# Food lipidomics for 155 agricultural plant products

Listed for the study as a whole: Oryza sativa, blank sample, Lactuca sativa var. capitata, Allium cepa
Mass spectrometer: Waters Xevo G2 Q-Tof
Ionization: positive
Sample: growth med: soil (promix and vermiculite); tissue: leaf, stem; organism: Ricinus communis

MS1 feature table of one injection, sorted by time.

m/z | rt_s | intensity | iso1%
279.166 | 635 | 4.2e2 | -
876.797 | 635 | 4.2e2 | -
199.169 | 635 | 2.8e2 | -
219.174 | 635 | 3.0e2 | -
536.436 | 635 | 5.6e2 | 49
1070.779 | 635 | 4.1e2 | -
1006.937 | 635 | 3.7e2 | -
279.093 | 635 | 3.1e2 | -
872.574 | 635 | 1.0e3 | -
427.377 | 636 | 6.8e2 | -
114.098 | 636 | 3.6e2 | -
952.881 | 636 | 2.9e2 | -
191.072 | 636 | 2.8e2 | -
936.873 | 636 | 4.5e2 | -
158.154 | 636 | 3.1e2 | -
183.152 | 636 | 4.8e2 | -
129.106 | 636 | 3.6e2 | -
810.757 | 636 | 2.9e2 | -
952.896 | 636 | 3.5e2 | -
758.569 | 636 | 3.2e2 | -
137.109 | 636 | 3.2e2 | -
155.109 | 636 | 2.8e2 | -
1012.920 | 637 | 8.2e2 | -
1022.954 | 637 | 3.2e2 | -
155.122 | 637 | 3.2e2 | -
756.555 | 637 | 2.8e2 | -
1028.940 | 638 | 3.6e2 | -
848.768 | 638 | 3.2e2 | -
1008.943 | 638 | 6.6e2 | 58
171.155 | 638 | 4.7e2 | -
982.910 | 638 | 6.3e2 | -
955.926 | 638 | 5.9e2 | -
371.317 | 638 | 5.8e2 | -
129.103 | 638 | 5.3e2 | -
114.093 | 638 | 4.7e2 | -
953.879 | 639 | 1.1e3 | -
1502.440 | 639 | 6.7e2 | -
199.173 | 639 | 3.0e2 | -
953.898 | 639 | 1.1e3 | -
918.847 | 639 | 4.2e2 | -
392.281 | 639 | 6.6e2 | -
918.829 | 639 | 4.0e2 | -
1019.894 | 639 | 3.2e2 | -
974.916 | 640 | 6.4e2 | -
1057.776 | 640 | 4.7e2 | -
338.344 | 640 | 3.8e2 | -
427.375 | 640 | 6.8e2 | -
409.385 | 640 | 6.5e2 | 27
151.125 | 640 | 5.7e2 | -
125.109 | 640 | 5.3e2 | -
1008.911 | 640 | 5.1e2 | -
536.438 | 640 | 5.1e2 | -
914.894 | 640 | 1.5e3 | -
151.129 | 640 | 3.0e2 | -
940.880 | 640 | 1.0e3 | -
190.959 | 640 | 9.6e2 | -
786.603 | 640 | 3.1e2 | -
714.511 | 641 | 3.8e2 | -
1127.084 | 641 | 7.6e2 | -
915.880 | 641 | 6.0e2 | -
688.485 | 641 | 3.4e2 | -
917.821 | 641 | 5.2e2 | -
938.878 | 641 | 4.5e2 | -
975.893 | 641 | 4.2e2 | 39
183.142 | 641 | 3.9e2 | -
1052.944 | 641 | 3.6e2 | -
125.107 | 641 | 3.6e2 | -
894.555 | 641 | 3.6e2 | -
1354.298 | 641 | 3.1e2 | -
892.535 | 641 | 2.9e2 | -
147.932 | 641 | 1.7e3 | -
967.920 | 641 | 6.3e2 | -
714.498 | 641 | 4.3e2 | -
846.757 | 641 | 3.4e2 | -
198.162 | 641 | 3.1e2 | -
873.572 | 642 | 3.5e2 | -
536.429 | 642 | 2.9e2 | -
1004.926 | 642 | 2.9e2 | -
936.894 | 642 | 9.4e2 | -
940.892 | 642 | 8.8e2 | 70
207.157 | 642 | 4.5e2 | -
139.127 | 642 | 4.3e2 | -
914.879 | 642 | 1.6e3 | -
1050.940 | 642 | 8.6e2 | 73
690.504 | 643 | 7.7e2 | 29
139.122 | 643 | 4.6e2 | -
982.898 | 643 | 3.2e2 | -
167.034 | 643 | 6.3e2 | -
427.384 | 643 | 4.0e2 | -
1052.960 | 643 | 3.7e2 | -
1216.952 | 643 | 3.7e2 | -
926.877 | 643 | 3.0e2 | -
1217.929 | 644 | 7.9e2 | -
893.544 | 644 | 3.5e2 | -
391.282 | 644 | 1.8e3 | -
936.906 | 644 | 4.5e2 | 87
894.536 | 644 | 3.1e2 | -
1215.932 | 644 | 6.4e2 | 81
964.916 | 644 | 4.9e2 | -
155.118 | 644 | 3.2e2 | -
199.176 | 644 | 3.0e2 | -
871.565 | 645 | 1.0e3 | -
183.150 | 645 | 6.2e2 | -
1353.276 | 645 | 5.4e2 | -
1354.303 | 645 | 3.7e2 | -
1038.939 | 645 | 5.1e2 | -
936.876 | 645 | 4.2e2 | -
927.894 | 645 | 3.4e2 | -
170.131 | 645 | 1.9e3 | -
967.899 | 645 | 4.3e2 | -
822.822 | 645 | 4.2e2 | -
114.092 | 645 | 3.3e2 | -
149.024 | 645 | 1.2e3 | -
171.151 | 645 | 7.9e2 | -
338.337 | 645 | 5.7e2 | -
279.163 | 645 | 4.7e2 | -
963.913 | 645 | 3.7e2 | -
1218.931 | 646 | 6.9e2 | -
872.573 | 646 | 6.1e2 | -
1217.911 | 646 | 4.4e2 | -
864.846 | 646 | 4.2e2 | -
1038.955 | 646 | 6.0e2 | -
1215.921 | 646 | 5.9e2 | -
964.935 | 646 | 4.1e2 | -
392.293 | 646 | 3.6e2 | -
914.863 | 646 | 1.1e3 | 70
199.169 | 646 | 5.7e2 | -
151.130 | 646 | 3.7e2 | -
936.892 | 646 | 3.3e2 | -
894.541 | 646 | 2.9e2 | -
716.511 | 646 | 3.1e2 | -
450.355 | 646 | 2.8e2 | -
427.376 | 647 | 7.3e2 | -
823.812 | 647 | 5.7e2 | -
279.158 | 647 | 5.1e2 | -
165.064 | 647 | 3.2e2 | -
876.807 | 647 | 4.2e2 | -
155.119 | 647 | 3.2e2 | -
823.760 | 647 | 3.1e2 | -
128.111 | 647 | 3.1e2 | -
1050.939 | 647 | 2.8e2 | -
823.797 | 647 | 6.6e2 | -
428.385 | 647 | 3.3e2 | -
872.585 | 648 | 5.2e2 | -
170.129 | 648 | 1.2e3 | -
188.959 | 648 | 9.9e2 | -
822.807 | 648 | 9.8e2 | -
155.123 | 648 | 4.2e2 | -
114.094 | 648 | 3.8e2 | -
872.554 | 648 | 5.5e2 | -
392.283 | 648 | 5.3e2 | -
207.160 | 649 | 6.6e2 | -
427.379 | 649 | 6.1e2 | -
715.518 | 649 | 2.8e2 | -
338.341 | 649 | 5.6e2 | -
142.127 | 649 | 3.1e2 | -
951.919 | 649 | 4.2e2 | -
914.878 | 649 | 3.1e2 | -
962.918 | 649 | 3.0e2 | -
989.919 | 649 | 2.9e2 | -
128.105 | 650 | 6.0e2 | -
1354.297 | 650 | 3.9e2 | -
279.162 | 650 | 3.4e2 | -
979.908 | 650 | 8.5e2 | -
427.389 | 650 | 3.7e2 | -
872.596 | 650 | 4.0e2 | -
170.132 | 650 | 1.3e3 | -
871.569 | 650 | 9.6e2 | -
915.885 | 650 | 4.2e2 | -
824.778 | 650 | 3.3e2 | -
409.384 | 651 | 1.5e3 | -
978.900 | 651 | 1.2e3 | -
190.958 | 651 | 8.7e2 | -
125.109 | 651 | 6.5e2 | -
167.035 | 651 | 4.2e2 | -
301.218 | 651 | 4.3e2 | -
988.936 | 651 | 3.0e2 | -
951.900 | 652 | 2.8e2 | -
1135.830 | 652 | 1.2e3 | -
782.554 | 652 | 3.1e2 | -
873.585 | 652 | 3.0e2 | -
995.923 | 652 | 9.9e2 | -
1133.843 | 652 | 6.1e2 | -
536.430 | 652 | 4.1e2 | -
822.782 | 652 | 3.9e2 | -
980.897 | 653 | 5.7e2 | -
690.506 | 653 | 5.5e2 | -
199.172 | 653 | 3.6e2 | -
142.128 | 653 | 5.0e2 | -
410.386 | 653 | 4.0e2 | -
952.916 | 653 | 3.9e2 | -
688.496 | 654 | 5.2e2 | -
998.915 | 654 | 7.6e2 | -
982.900 | 654 | 5.0e2 | -
1025.934 | 654 | 4.7e2 | -
1050.895 | 654 | 3.0e2 | -
1047.972 | 655 | 1.2e3 | -
1135.817 | 655 | 1.1e3 | 80
155.120 | 655 | 4.6e2 | -
1024.944 | 655 | 4.6e2 | -
1071.983 | 655 | 4.2e2 | -
756.539 | 655 | 4.0e2 | -
1058.954 | 655 | 3.5e2 | -
894.554 | 655 | 2.8e2 | -
125.105 | 656 | 4.1e2 | -
967.902 | 656 | 3.2e2 | -
931.851 | 656 | 2.8e2 | -
1045.778 | 657 | 1.5e3 | 82
982.928 | 657 | 1.3e3 | 62
959.859 | 657 | 8.5e2 | 58
980.911 | 658 | 1.5e3 | 68
1044.774 | 658 | 8.2e2 | -
1064.952 | 658 | 7.6e2 | -
118.088 | 658 | 3.3e2 | -
968.907 | 659 | 7.6e2 | -
908.536 | 659 | 3.4e2 | -
914.869 | 659 | 9.1e2 | -
129.105 | 659 | 7.9e2 | -
151.125 | 659 | 3.9e2 | -
338.347 | 660 | 3.9e2 | -
1070.975 | 660 | 3.1e2 | -
170.126 | 660 | 9.5e2 | -
1024.954 | 660 | 3.7e2 | -
392.291 | 660 | 3.5e2 | -
139.127 | 660 | 2.8e2 | -
758.557 | 661 | 3.9e2 | -
996.918 | 661 | 1.6e3 | -
688.490 | 661 | 3.9e2 | -
392.281 | 661 | 3.1e2 | -
995.945 | 661 | 1.1e3 | -
914.877 | 661 | 8.9e2 | -
1022.944 | 661 | 3.4e2 | 64
165.066 | 661 | 3.3e2 | -
893.540 | 661 | 3.1e2 | -
872.569 | 661 | 6.3e2 | -
183.148 | 661 | 5.9e2 | -
169.135 | 662 | 9.9e2 | -
279.160 | 662 | 4.8e2 | -
850.795 | 662 | 4.0e2 | -
237.184 | 662 | 2.9e2 | -
871.569 | 662 | 1.2e3 | -
1052.949 | 662 | 4.5e2 | -
980.947 | 662 | 4.1e2 | -
190.959 | 662 | 9.2e2 | -
1052.967 | 662 | 3.6e2 | 81
139.122 | 663 | 5.0e2 | -
716.514 | 663 | 3.8e2 | -
893.517 | 663 | 3.3e2 | -
111.094 | 663 | 6.9e2 | -
118.086 | 664 | 3.4e2 | -
171.152 | 664 | 8.4e2 | -
156.139 | 664 | 3.9e2 | -
111.088 | 664 | 4.2e2 | -
871.568 | 665 | 1.0e3 | -
139.125 | 665 | 4.4e2 | -
1007.908 | 665 | 3.9e2 | -
199.174 | 665 | 3.1e2 | -
1046.960 | 665 | 3.0e2 | -
155.116 | 665 | 5.3e2 | -
139.121 | 665 | 5.2e2 | -
392.277 | 665 | 4.4e2 | -
1086.788 | 665 | 6.2e2 | -
151.123 | 665 | 4.9e2 | -
207.154 | 665 | 3.7e2 | -
167.035 | 666 | 4.0e2 | -
155.123 | 666 | 4.0e2 | -
536.442 | 666 | 3.5e2 | -
1036.958 | 666 | 1.1e3 | -
165.068 | 666 | 4.3e2 | -
114.092 | 666 | 3.9e2 | -
128.108 | 667 | 6.3e2 | -
1006.931 | 667 | 3.0e2 | -
536.433 | 667 | 2.9e2 | -
392.295 | 667 | 5.6e2 | -
183.149 | 668 | 5.1e2 | -
129.104 | 668 | 5.5e2 | -
999.879 | 668 | 3.0e2 | -
1035.958 | 668 | 1.7e3 | -
1015.941 | 668 | 5.0e2 | -
1064.963 | 668 | 4.6e2 | -
171.146 | 668 | 5.4e2 | -
1085.797 | 669 | 1.0e3 | -
1087.796 | 669 | 4.9e2 | -
155.120 | 669 | 3.9e2 | -
893.542 | 669 | 3.0e2 | -
1047.951 | 669 | 2.9e2 | -
1083.785 | 669 | 6.0e2 | 84
1111.030 | 669 | 3.6e2 | -
1008.938 | 670 | 3.6e2 | -
1022.957 | 670 | 3.6e2 | -
1084.804 | 670 | 7.1e2 | -
1086.798 | 670 | 5.8e2 | -
1065.971 | 670 | 3.4e2 | -
850.796 | 670 | 6.4e2 | -
1023.977 | 670 | 5.0e2 | -
1024.956 | 670 | 4.0e2 | -
964.927 | 670 | 3.8e2 | -
1009.941 | 670 | 6.8e2 | -
872.584 | 670 | 4.7e2 | -
892.521 | 670 | 4.1e2 | -
1000.891 | 671 | 5.3e2 | -
1020.947 | 671 | 4.6e2 | -
893.526 | 671 | 6.5e2 | -
392.284 | 671 | 5.4e2 | -
998.953 | 671 | 2.9e2 | -
149.932 | 671 | 1.2e3 | -
188.957 | 671 | 8.5e2 | -
871.596 | 671 | 6.0e2 | -
1084.763 | 671 | 4.3e2 | -
942.899 | 672 | 9.7e2 | -
427.387 | 672 | 7.3e2 | -
894.538 | 672 | 4.6e2 | -
392.290 | 672 | 7.3e2 | -
1022.961 | 672 | 4.8e2 | -
1041.973 | 672 | 3.6e2 | -
946.870 | 672 | 3.3e2 | -
301.216 | 672 | 4.7e2 | -
1010.932 | 672 | 5.0e2 | -
279.161 | 673 | 5.8e2 | -
1023.957 | 673 | 4.5e2 | -
758.566 | 673 | 4.0e2 | -
391.284 | 673 | 1.7e3 | 38
983.948 | 673 | 9.9e2 | -
969.935 | 673 | 6.0e2 | -
199.175 | 673 | 3.0e2 | -
338.335 | 673 | 7.4e2 | -
129.110 | 673 | 4.2e2 | -
690.512 | 673 | 3.3e2 | -
942.913 | 673 | 1.6e3 | -
956.920 | 673 | 4.0e2 | -
139.125 | 673 | 3.8e2 | -
873.587 | 673 | 3.8e2 | -
1011.934 | 673 | 3.7e2 | -
964.921 | 674 | 3.4e2 | -
968.924 | 674 | 5.7e2 | 88
945.883 | 674 | 4.5e2 | -
1056.978 | 675 | 3.3e2 | -
981.928 | 675 | 1.6e3 | -
183.149 | 675 | 1.1e3 | -
149.928 | 675 | 6.3e2 | -
1090.009 | 675 | 4.2e2 | -
758.584 | 675 | 3.7e2 | -
207.156 | 675 | 3.5e2 | -
956.898 | 675 | 3.3e2 | -
893.545 | 675 | 3.5e2 | -
716.504 | 675 | 3.2e2 | -
190.959 | 675 | 1.0e3 | -
871.582 | 675 | 8.5e2 | -
301.221 | 675 | 5.3e2 | -
403.232 | 675 | 4.5e2 | -
980.929 | 675 | 3.1e2 | -
195.132 | 676 | 1.1e3 | -
984.963 | 676 | 4.5e2 | -
955.899 | 676 | 1.3e3 | -
155.119 | 676 | 3.1e2 | -
199.171 | 676 | 3.3e2 | -
1135.850 | 677 | 2.8e2 | -
125.108 | 677 | 4.6e2 | -
1090.028 | 677 | 3.6e2 | -
1066.939 | 677 | 2.9e2 | -
1075.984 | 677 | 6.3e2 | -
1137.833 | 677 | 5.1e2 | -
1061.975 | 677 | 3.1e2 | -
450.372 | 677 | 3.8e2 | -
1051.912 | 677 | 2.9e2 | -
427.376 | 678 | 5.2e2 | -
980.915 | 678 | 6.1e2 | -
1067.979 | 678 | 4.5e2 | -
392.295 | 678 | 3.7e2 | -
982.925 | 679 | 1.2e3 | -
1135.828 | 679 | 5.9e2 | 68
139.123 | 679 | 4.3e2 | -
996.917 | 679 | 3.7e2 | -
1090.999 | 679 | 3.6e2 | -
956.884 | 679 | 3.0e2 | -
1088.993 | 679 | 1.2e3 | -
188.959 | 679 | 9.4e2 | -
129.065 | 679 | 3.7e2 | -
392.295 | 679 | 5.2e2 | -
167.036 | 679 | 4.9e2 | -
137.111 | 679 | 3.6e2 | -
1245.055 | 680 | 5.2e2 | -
981.907 | 680 | 7.1e2 | -
1137.785 | 680 | 5.3e2 | -
129.100 | 680 | 3.6e2 | -
1087.979 | 680 | 9.5e2 | -
872.564 | 680 | 4.9e2 | -
536.431 | 680 | 3.3e2 | -
128.110 | 680 | 6.7e2 | -
1137.845 | 680 | 5.5e2 | -
1049.961 | 680 | 5.4e2 | -
183.154 | 680 | 3.2e2 | -
1021.939 | 680 | 2.8e2 | -
1089.978 | 681 | 4.2e2 | -
118.086 | 681 | 3.2e2 | -
190.956 | 681 | 9.6e2 | -
1074.943 | 681 | 3.3e2 | -
279.157 | 681 | 3.7e2 | -
892.886 | 682 | 5.4e2 | -
872.589 | 682 | 4.9e2 | -
